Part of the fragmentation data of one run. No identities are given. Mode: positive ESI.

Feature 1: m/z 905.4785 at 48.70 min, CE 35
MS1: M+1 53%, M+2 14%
491.301 178, 492.390 90, 570.266 71, 571.354 49, 641.379 25, 735.409 886, 736.400 1000, 740.449 262, 741.393 263, 887.487 24, 888.440 24

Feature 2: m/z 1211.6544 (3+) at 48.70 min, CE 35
1075.561 77, 1189.573 32, 1198.087 34, 1444.516 34, 1445.120 34, 1631.746 31, 1695.262 38, 1904.358 71, 1915.787 59, 1951.718 55, 1953.021 88, 1962.247 54, 1977.696 95, 1982.625 38, 1984.499 70, 1988.077 65, 1990.534 1000, 1994.863 120, 1995.723 114, 1996.491 100, 1997.748 114, 1999.701 101

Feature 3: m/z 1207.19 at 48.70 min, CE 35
435.456 203, 466.195 70, 625.532 168, 688.301 96, 708.925 124, 730.711 129, 862.604 82, 881.289 162, 975.706 95, 1011.835 200, 1044.210 110, 1057.385 196, 1128.262 162, 1141.230 120, 1142.395 275, 1161.492 101, 1164.670 229, 1175.771 195, 1188.642 362, 1189.362 391, 1191.269 1000, 1192.610 168

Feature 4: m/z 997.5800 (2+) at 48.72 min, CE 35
534.394 72, 731.160 94, 742.459 89, 843.416 171, 859.739 64, 882.769 654, 898.688 100, 900.469 130, 939.312 1000, 1094.804 202, 1095.778 65, 1096.577 80, 1151.818 347, 1152.780 130, 1252.673 164, 1264.911 107, 1460.976 230, 1462.004 152, 1553.913 247, 1554.888 150, 1921.148 87, 1994.968 63

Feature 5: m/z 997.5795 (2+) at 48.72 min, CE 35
534.348 66, 730.699 117, 742.414 88, 843.454 235, 859.616 79, 873.831 74, 882.527 628, 898.678 182, 900.449 184, 930.335 113, 939.093 1000, 1094.795 269, 1096.560 165, 1151.759 558, 1252.737 194, 1264.936 185, 1309.821 65, 1460.964 392, 1553.956 468, 1963.649 75, 1991.825 83, 1995.608 91

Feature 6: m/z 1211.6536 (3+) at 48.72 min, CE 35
827.445 202, 828.581 89, 888.205 289, 926.550 43, 1156.155 52, 1291.011 54, 1322.726 53, 1354.559 141, 1395.073 85, 1395.785 45, 1404.089 1000, 1631.032 42, 1686.331 73, 1695.394 688, 1859.005 87, 1860.067 75, 1954.294 99, 1970.365 42, 1972.013 48, 1978.550 123, 1984.754 39, 1987.624 41

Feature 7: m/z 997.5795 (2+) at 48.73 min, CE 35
730.625 123, 843.519 198, 859.825 96, 882.543 346, 883.186 534, 898.766 130, 899.852 112, 900.593 100, 939.343 1000, 940.146 160, 1094.761 170, 1095.773 108, 1096.667 100, 1151.818 357, 1152.753 220, 1252.788 130, 1253.803 107, 1264.851 119, 1460.969 233, 1462.012 168, 1553.881 203, 1554.858 200

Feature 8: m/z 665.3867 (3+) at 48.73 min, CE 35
551.083 24, 576.484 25, 588.668 79, 617.329 20, 626.569 625, 628.277 26, 777.511 83, 882.733 840, 884.087 21, 939.221 1000, 1961.944 64, 1972.392 49, 1976.309 67, 1987.408 37

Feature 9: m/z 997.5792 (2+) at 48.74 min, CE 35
730.634 91, 742.476 88, 843.418 181, 868.738 64, 882.814 601, 898.645 108, 900.532 96, 930.399 104, 939.322 1000, 1094.731 178, 1095.841 74, 1096.693 95, 1151.796 357, 1152.817 131, 1252.777 121, 1264.835 127, 1460.961 223, 1461.992 129, 1553.852 234, 1554.878 170, 1991.594 68, 1994.962 495

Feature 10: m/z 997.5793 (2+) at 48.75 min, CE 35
441.355 67, 534.422 58, 731.008 62, 742.488 71, 843.556 238, 859.576 83, 873.757 60, 882.558 550, 898.714 159, 900.519 116, 939.042 1000, 1094.788 215, 1096.540 115, 1151.771 454, 1252.704 154, 1264.865 158, 1460.964 376, 1553.905 380, 1938.852 83, 1970.268 69, 1982.416 71, 1983.135 136

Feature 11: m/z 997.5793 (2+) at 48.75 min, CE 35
731.353 77, 742.317 93, 843.445 185, 882.873 572, 883.623 109, 898.673 136, 900.545 118, 939.377 1000, 940.164 194, 1094.737 134, 1095.826 123, 1096.626 81, 1151.775 264, 1152.775 200, 1252.729 130, 1253.805 94, 1461.001 210, 1461.989 141, 1553.877 191, 1554.898 129, 1978.388 97, 1994.225 118

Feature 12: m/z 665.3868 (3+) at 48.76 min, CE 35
547.974 24, 588.715 71, 626.510 617, 627.270 28, 777.546 106, 882.704 753, 939.197 1000, 1970.644 51, 1976.693 48, 1984.770 104, 1987.735 22, 1989.200 68, 1995.865 51

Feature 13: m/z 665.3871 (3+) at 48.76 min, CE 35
576.432 34, 588.664 63, 617.230 24, 626.436 623, 777.489 101, 843.508 28, 882.593 647, 883.732 20, 939.059 1000, 940.094 39, 1933.588 37, 1974.743 45, 1978.658 47, 1983.850 39

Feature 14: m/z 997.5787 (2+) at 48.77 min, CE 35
730.436 85, 731.327 71, 742.409 71, 843.456 197, 859.859 119, 882.802 607, 898.695 134, 900.507 133, 939.322 1000, 1094.716 166, 1095.973 92, 1151.749 321, 1152.900 176, 1252.764 110, 1264.875 150, 1461.030 274, 1461.978 148, 1553.901 217, 1554.978 119, 1909.506 126, 1983.924 204, 1994.602 103

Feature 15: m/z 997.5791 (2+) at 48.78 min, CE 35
441.333 63, 534.341 60, 730.310 84, 742.445 84, 843.486 236, 859.526 71, 873.837 92, 882.539 693, 898.726 187, 900.481 157, 930.332 113, 939.060 1000, 1094.807 269, 1096.428 126, 1151.828 568, 1252.795 179, 1264.899 184, 1460.957 444, 1553.816 407, 1590.002 67, 1986.412 73, 1989.425 103

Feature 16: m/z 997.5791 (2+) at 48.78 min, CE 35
742.442 103, 843.460 305, 844.575 124, 882.811 1000, 883.664 151, 898.705 169, 900.582 166, 939.033 497, 939.713 968, 1094.748 221, 1095.870 132, 1096.675 122, 1151.830 430, 1152.822 302, 1252.772 169, 1264.897 148, 1460.935 288, 1462.036 182, 1553.975 253, 1554.944 231, 1965.919 126, 1976.538 130

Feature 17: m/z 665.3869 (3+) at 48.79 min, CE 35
551.179 26, 576.592 29, 588.666 86, 626.496 684, 627.687 30, 777.549 105, 843.498 24, 882.670 770, 939.225 1000, 1969.484 40, 1981.848 53, 1990.219 21, 1996.230 23

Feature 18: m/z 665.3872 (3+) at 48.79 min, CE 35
441.278 23, 588.786 49, 626.422 750, 628.120 30, 777.575 92, 843.376 20, 882.573 892, 883.807 23, 939.031 1000, 939.919 21, 1941.200 49, 1946.907 22, 1961.891 30, 1968.687 81, 1982.002 30, 1985.261 27, 1991.805 160

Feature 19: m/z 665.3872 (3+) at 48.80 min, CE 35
551.069 21, 588.687 49, 626.385 576, 627.052 56, 777.561 106, 882.535 821, 883.381 27, 939.064 1000, 1957.273 23, 1960.713 34, 1970.049 40, 1973.800 30, 1990.726 36, 1993.769 29

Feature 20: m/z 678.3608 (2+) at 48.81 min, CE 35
326.215 34, 491.297 186, 546.436 67, 550.424 121, 581.903 81, 595.963 1000, 621.461 302, 735.484 216, 806.470 106, 865.569 458, 1091.651 136, 1190.781 49

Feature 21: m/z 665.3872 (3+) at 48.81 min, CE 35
441.422 21, 588.829 66, 626.567 720, 628.369 21, 777.688 100, 882.509 416, 883.117 452, 939.329 1000, 940.269 62, 1977.909 22, 1986.752 45

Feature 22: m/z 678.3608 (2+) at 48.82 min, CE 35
491.309 159, 492.356 23, 546.394 29, 550.433 90, 581.963 46, 596.061 1000, 597.161 35, 621.426 256, 622.496 55, 669.618 27, 735.372 169, 736.456 57, 806.374 53, 807.488 31, 865.567 291, 866.598 133, 1091.633 88, 1092.709 57, 1190.674 23

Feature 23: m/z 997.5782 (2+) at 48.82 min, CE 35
843.457 128, 844.487 115, 860.253 117, 882.990 436, 883.725 302, 898.683 79, 900.518 105, 939.763 1000, 1095.777 150, 1096.679 78, 1097.587 79, 1151.742 182, 1152.802 300, 1153.777 77, 1252.981 78, 1253.823 97, 1265.920 93, 1461.087 101, 1461.983 203, 1462.980 96, 1554.909 250, 1555.951 97

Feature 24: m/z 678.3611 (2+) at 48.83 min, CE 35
491.378 176, 546.371 73, 550.378 101, 581.891 63, 595.920 1000, 621.437 277, 735.431 202, 806.481 90, 865.533 423, 878.835 31, 1091.615 133, 1190.814 47

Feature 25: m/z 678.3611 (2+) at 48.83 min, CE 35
326.222 22, 491.302 140, 492.319 24, 546.511 51, 550.418 72, 581.927 60, 582.648 20, 596.058 1000, 621.399 231, 622.404 51, 669.543 24, 735.391 167, 736.503 51, 806.487 60, 807.469 23, 865.540 325, 866.548 102, 1091.686 82, 1092.580 37, 1190.629 26

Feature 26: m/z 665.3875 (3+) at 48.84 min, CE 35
576.409 25, 588.759 48, 626.592 649, 777.647 104, 882.876 715, 939.296 1000, 940.226 64, 1961.702 30, 1976.764 24

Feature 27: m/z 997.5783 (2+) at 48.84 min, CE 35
731.556 95, 843.471 138, 844.483 130, 882.975 416, 883.699 275, 898.741 76, 899.792 81, 900.536 86, 939.798 1000, 1094.764 105, 1095.715 121, 1096.586 90, 1097.574 75, 1151.786 164, 1152.780 293, 1153.822 122, 1253.799 107, 1461.086 103, 1461.974 214, 1463.005 96, 1554.904 219, 1555.953 117

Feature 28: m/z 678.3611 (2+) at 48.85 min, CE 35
491.317 259, 492.312 82, 546.610 77, 550.391 147, 551.445 56, 582.199 121, 595.893 959, 596.564 1000, 621.457 392, 622.512 153, 669.699 61, 735.433 291, 736.498 124, 806.448 135, 807.543 62, 865.558 501, 866.618 249, 867.655 49, 1091.641 115, 1092.666 91, 1190.648 48, 1191.810 35

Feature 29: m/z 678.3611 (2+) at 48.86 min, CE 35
326.232 21, 491.269 185, 546.364 71, 550.386 132, 581.844 65, 595.951 1000, 621.445 299, 735.417 245, 806.416 100, 865.538 400, 866.560 24, 901.862 21, 1091.660 127, 1190.703 44

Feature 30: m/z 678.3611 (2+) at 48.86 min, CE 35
326.237 25, 491.286 140, 492.388 26, 546.489 47, 550.389 79, 582.068 59, 596.072 1000, 621.438 218, 622.466 50, 669.593 41, 735.445 176, 736.534 45, 806.464 62, 807.606 28, 865.509 295, 866.558 128, 1091.633 77, 1092.667 37, 1190.630 28

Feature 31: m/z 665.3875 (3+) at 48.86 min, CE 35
441.365 34, 576.747 39, 588.878 105, 617.232 41, 626.581 1000, 627.466 44, 777.756 188, 882.574 676, 883.179 568, 939.029 611, 939.637 858, 1903.818 47, 1948.255 41, 1966.446 25

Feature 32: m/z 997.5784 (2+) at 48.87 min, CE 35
843.494 203, 844.512 214, 860.153 134, 882.981 672, 883.724 448, 899.645 143, 900.521 146, 939.539 1000, 940.270 841, 1094.781 156, 1095.780 183, 1096.726 138, 1097.595 149, 1151.871 282, 1152.808 389, 1153.820 172, 1265.907 155, 1461.148 139, 1461.956 302, 1463.018 152, 1554.899 387, 1555.900 194

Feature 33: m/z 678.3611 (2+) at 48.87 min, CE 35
491.332 128, 492.296 40, 546.629 56, 550.418 79, 551.418 27, 581.851 37, 582.529 38, 596.128 1000, 596.969 91, 621.439 176, 622.471 108, 669.676 35, 735.382 142, 736.436 80, 806.394 61, 807.500 30, 865.541 250, 866.613 162, 867.677 39, 1091.607 74, 1092.715 54, 1190.725 25

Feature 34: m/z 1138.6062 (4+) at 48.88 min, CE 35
1080.684 81, 1101.709 50, 1255.957 77, 1304.774 375, 1789.660 49, 1889.289 167, 1897.110 59, 1945.554 47, 1957.098 229, 1961.682 71, 1963.230 46, 1968.109 69, 1970.745 114, 1973.281 186, 1980.525 146, 1982.662 147, 1983.899 1000, 1988.567 118, 1990.024 89, 1996.291 48, 1997.494 392, 1998.495 101

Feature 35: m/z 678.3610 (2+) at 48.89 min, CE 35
491.290 151, 492.301 33, 546.504 53, 550.393 81, 551.331 32, 582.195 71, 596.115 1000, 596.998 112, 621.451 198, 622.478 70, 669.600 35, 735.398 161, 736.424 69, 806.389 68, 807.441 25, 865.564 259, 866.522 147, 867.571 31, 1091.707 64, 1092.696 41

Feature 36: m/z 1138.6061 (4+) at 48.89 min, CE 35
640.486 75, 787.538 25, 1076.850 29, 1080.963 230, 1101.544 229, 1106.079 113, 1212.289 64, 1255.962 165, 1304.997 1000, 1305.897 35, 1312.642 39, 1412.365 29, 1441.347 26, 1895.345 36, 1940.668 36, 1956.803 38, 1967.546 43, 1974.305 133, 1987.240 39, 1990.581 29, 1992.067 57, 1993.174 40

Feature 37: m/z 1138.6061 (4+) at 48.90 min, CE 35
1872.088 217, 1917.390 278, 1952.400 350, 1956.355 172, 1960.004 475, 1961.115 163, 1968.029 375, 1970.989 164, 1972.527 397, 1977.072 1000, 1977.956 800, 1979.753 198, 1982.960 309, 1983.619 176, 1984.602 435, 1985.992 811, 1986.873 220, 1988.725 315, 1990.498 202, 1991.760 203, 1992.421 327, 1993.648 358

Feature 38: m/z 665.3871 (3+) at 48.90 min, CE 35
231.192 21, 441.362 34, 551.216 37, 576.671 32, 588.872 108, 626.686 994, 628.310 30, 777.776 132, 778.576 21, 882.910 929, 883.676 169, 939.058 387, 939.723 1000, 1956.304 25, 1968.780 25, 1975.246 42, 1987.525 25, 1994.688 128

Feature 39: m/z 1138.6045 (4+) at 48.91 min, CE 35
1072.423 151, 1080.773 400, 1101.362 315, 1304.868 771, 1912.167 335, 1944.664 381, 1945.401 225, 1947.908 137, 1961.148 281, 1969.526 200, 1974.486 150, 1980.749 502, 1982.500 1000, 1985.768 141, 1987.841 148, 1989.754 337, 1991.412 153, 1992.253 353, 1993.683 139, 1994.769 137, 1995.608 160, 1997.843 511

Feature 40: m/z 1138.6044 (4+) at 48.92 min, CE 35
640.521 96, 787.549 26, 1076.972 58, 1080.981 220, 1097.247 26, 1101.573 333, 1106.051 144, 1212.392 107, 1256.003 190, 1305.050 1000, 1312.715 47, 1313.769 21, 1337.274 33, 1412.370 27, 1441.525 30, 1946.229 24, 1965.956 22, 1987.767 78, 1990.200 34, 1996.220 21

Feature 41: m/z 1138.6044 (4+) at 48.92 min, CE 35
1900.132 155, 1925.241 107, 1932.720 203, 1935.892 96, 1946.934 107, 1951.959 143, 1955.746 105, 1962.521 1000, 1964.307 532, 1969.442 156, 1970.839 114, 1973.010 415, 1974.873 89, 1976.976 89, 1977.826 93, 1981.316 396, 1982.385 229, 1983.545 208, 1988.433 87, 1997.396 107, 1998.443 133, 1999.131 198

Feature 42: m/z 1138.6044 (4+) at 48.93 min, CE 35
640.492 72, 787.476 21, 1076.928 29, 1080.456 47, 1081.261 233, 1101.744 334, 1106.149 120, 1212.530 80, 1256.073 191, 1305.093 1000, 1312.712 38, 1412.621 37, 1904.490 31, 1949.943 28, 1955.539 24

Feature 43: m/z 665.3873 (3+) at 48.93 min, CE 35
441.434 23, 551.244 21, 588.934 117, 617.139 32, 626.705 1000, 777.709 114, 778.532 33, 843.474 21, 882.864 871, 883.694 150, 939.029 415, 939.685 874, 1969.654 24, 1976.852 39

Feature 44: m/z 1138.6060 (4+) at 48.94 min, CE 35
1101.375 163, 1106.080 130, 1255.623 186, 1304.768 569, 1823.598 87, 1889.526 98, 1920.310 134, 1931.620 121, 1964.689 223, 1971.273 164, 1974.781 301, 1979.441 354, 1980.159 183, 1983.559 183, 1986.891 91, 1987.738 120, 1990.324 99, 1991.324 1000, 1992.421 298, 1996.402 257, 1997.634 83, 1998.497 111

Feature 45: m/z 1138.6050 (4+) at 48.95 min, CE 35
491.416 21, 640.425 82, 641.604 23, 787.485 25, 1059.621 24, 1076.768 37, 1080.428 39, 1081.045 266, 1101.573 241, 1106.090 180, 1179.291 28, 1212.300 81, 1238.447 24, 1256.015 224, 1305.044 1000, 1312.669 38, 1412.451 30, 1441.440 22, 1977.702 23, 1985.233 45, 1988.317 85

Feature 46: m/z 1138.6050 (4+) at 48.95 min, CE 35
1878.255 83, 1910.448 131, 1923.003 104, 1925.197 125, 1928.739 123, 1935.404 243, 1940.809 167, 1958.062 109, 1959.978 1000, 1969.635 544, 1971.393 91, 1972.938 217, 1973.941 156, 1977.928 111, 1978.612 199, 1988.212 98, 1989.523 98, 1992.580 132, 1993.682 444, 1994.954 122, 1995.866 436, 1996.734 114

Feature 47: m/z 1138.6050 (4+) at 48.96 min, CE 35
640.468 73, 787.533 30, 1059.670 45, 1076.940 47, 1081.036 264, 1101.740 327, 1106.127 128, 1212.576 78, 1256.123 222, 1305.115 1000, 1312.624 37, 1337.414 25, 1412.656 50, 1956.762 22, 1960.482 48, 1964.361 27, 1987.738 28, 1991.855 33, 1998.299 25

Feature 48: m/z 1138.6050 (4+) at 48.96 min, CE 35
640.460 63, 641.532 21, 1076.990 62, 1080.620 31, 1081.304 233, 1101.827 280, 1106.308 151, 1212.581 62, 1256.244 220, 1299.253 21, 1305.314 1000, 1312.656 32, 1337.819 21, 1412.657 36, 1435.898 27, 1955.370 20, 1959.427 26, 1999.706 92

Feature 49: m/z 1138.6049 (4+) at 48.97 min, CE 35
491.350 26, 640.422 82, 787.409 20, 1076.890 46, 1081.021 258, 1101.673 353, 1106.180 122, 1179.317 23, 1212.368 72, 1256.096 187, 1305.161 1000, 1312.675 44, 1412.522 29, 1969.406 27

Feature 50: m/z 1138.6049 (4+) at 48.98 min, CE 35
640.454 64, 641.491 22, 787.515 25, 1059.786 33, 1080.597 35, 1081.301 234, 1101.848 302, 1106.398 123, 1212.523 86, 1238.748 26, 1256.260 181, 1305.293 1000, 1306.717 22, 1312.743 36, 1313.757 22, 1412.711 27, 1987.635 25

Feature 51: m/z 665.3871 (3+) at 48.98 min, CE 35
231.150 21, 441.335 23, 576.711 23, 588.985 156, 617.222 33, 626.048 25, 626.703 878, 777.519 76, 778.223 104, 882.891 1000, 883.726 111, 938.977 386, 939.711 925, 940.895 32, 1918.694 42, 1924.766 32, 1957.743 81, 1972.898 36

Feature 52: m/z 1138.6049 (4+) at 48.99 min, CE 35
1824.731 385, 1892.874 196, 1904.605 192, 1918.222 263, 1928.089 210, 1930.004 269, 1949.856 279, 1951.892 594, 1953.548 947, 1961.472 815, 1962.860 394, 1963.615 1000, 1970.327 234, 1971.370 205, 1973.604 228, 1976.461 226, 1990.375 450, 1994.880 650, 1995.857 242, 1997.453 757, 1998.624 361, 1999.998 973

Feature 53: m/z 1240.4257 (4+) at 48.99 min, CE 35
1572.465 71, 1823.375 69, 1864.009 168, 1913.023 170, 1920.026 63, 1924.561 51, 1927.553 87, 1947.361 63, 1951.506 67, 1955.245 69, 1965.694 134, 1968.316 72, 1976.991 1000, 1978.050 96, 1983.466 156, 1984.389 325, 1987.371 310, 1988.445 54, 1989.653 70, 1994.971 117, 1998.110 59, 1999.033 111

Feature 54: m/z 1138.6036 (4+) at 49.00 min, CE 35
640.509 60, 641.512 22, 787.540 25, 1059.750 28, 1077.012 34, 1080.876 144, 1081.530 112, 1101.779 290, 1102.672 29, 1106.249 147, 1212.509 73, 1238.657 52, 1256.265 215, 1304.685 48, 1305.304 1000, 1312.675 22, 1313.694 23, 1337.464 27, 1412.806 38, 1435.671 26, 1998.274 33

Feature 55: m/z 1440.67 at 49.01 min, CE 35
519.482 421, 605.273 184, 662.803 466, 710.781 622, 983.377 513, 1115.963 962, 1136.521 614, 1147.790 418, 1196.613 278, 1198.688 303, 1210.699 255, 1215.435 102, 1297.085 302, 1360.430 279, 1365.125 537, 1368.232 127, 1385.779 785, 1401.132 972, 1410.115 1000, 1412.521 184, 1422.705 123, 1423.504 285

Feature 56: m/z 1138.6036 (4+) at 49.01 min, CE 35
1887.584 161, 1929.107 163, 1937.138 170, 1949.157 220, 1951.232 412, 1960.853 1000, 1965.936 377, 1967.974 208, 1969.747 184, 1971.116 832, 1972.368 209, 1973.569 612, 1978.555 312, 1979.834 192, 1980.684 296, 1983.197 229, 1985.942 231, 1986.968 214, 1988.156 899, 1992.430 172, 1994.927 522, 1999.936 187

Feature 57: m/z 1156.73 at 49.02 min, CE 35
367.379 122, 390.787 123, 561.782 79, 668.584 129, 743.150 87, 746.390 102, 828.784 179, 896.592 147, 904.126 150, 909.552 164, 977.565 88, 979.742 142, 991.822 172, 1010.947 94, 1053.693 164, 1109.810 176, 1114.698 251, 1121.387 1000, 1126.444 379, 1131.808 229, 1135.218 242, 1137.944 215

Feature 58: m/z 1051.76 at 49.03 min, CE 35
530.723 594, 735.302 388, 869.227 309, 896.717 459, 908.693 291, 985.540 206, 1010.211 841, 1013.866 1000, 1024.076 572, 1035.086 425

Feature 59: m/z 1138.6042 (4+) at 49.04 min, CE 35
1889.473 226, 1891.668 39, 1901.889 24, 1918.798 64, 1940.266 30, 1949.131 34, 1960.543 191, 1961.707 54, 1969.275 49, 1970.325 114, 1973.910 116, 1978.234 23, 1979.615 79, 1980.891 114, 1985.314 24, 1986.163 81, 1987.009 58, 1988.435 1000, 1990.584 33, 1993.034 251, 1995.118 79, 1999.203 24

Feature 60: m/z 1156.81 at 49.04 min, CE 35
498.506 274, 515.913 384, 677.324 430, 726.347 495, 761.409 392, 767.480 373, 793.473 463, 924.900 638, 926.068 281, 996.458 403, 1007.681 396, 1046.542 667, 1052.865 392, 1059.955 484, 1080.418 404, 1097.363 1000, 1106.767 776, 1112.589 220, 1118.857 210, 1127.615 486, 1138.745 343, 1148.459 250

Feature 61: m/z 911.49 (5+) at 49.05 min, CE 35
778.791 45, 877.914 65, 881.473 69, 978.912 83, 1056.089 44, 1879.998 166, 1885.079 44, 1892.840 56, 1909.926 316, 1962.178 63, 1965.482 77, 1967.576 70, 1968.755 475, 1970.107 55, 1973.205 88, 1978.004 93, 1980.960 143, 1981.640 1000, 1986.764 243, 1988.982 112, 1997.786 161, 1998.675 101

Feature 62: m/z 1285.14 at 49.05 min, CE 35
511.359 63, 672.735 68, 704.642 118, 719.628 178, 735.903 257, 922.120 306, 1030.157 278, 1067.124 704, 1068.053 100, 1086.244 91, 1131.701 448, 1174.901 87, 1195.934 841, 1196.767 676, 1207.593 344, 1243.654 243, 1245.722 1000, 1265.606 77, 1266.511 124, 1267.887 283

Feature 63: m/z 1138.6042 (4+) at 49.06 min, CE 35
640.442 70, 641.466 25, 1014.546 42, 1059.963 24, 1077.270 48, 1081.065 145, 1081.803 110, 1101.556 55, 1102.161 268, 1106.525 144, 1212.642 77, 1238.225 21, 1238.929 89, 1256.481 198, 1305.507 1000, 1412.904 40, 1978.690 20, 1991.678 24, 1996.981 34

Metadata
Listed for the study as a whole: food metagenome, blank sample
Mass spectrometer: LTQ-FT (Thermo Fisher Scientific)
This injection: organism: food metagenome; food: Yogurt
Data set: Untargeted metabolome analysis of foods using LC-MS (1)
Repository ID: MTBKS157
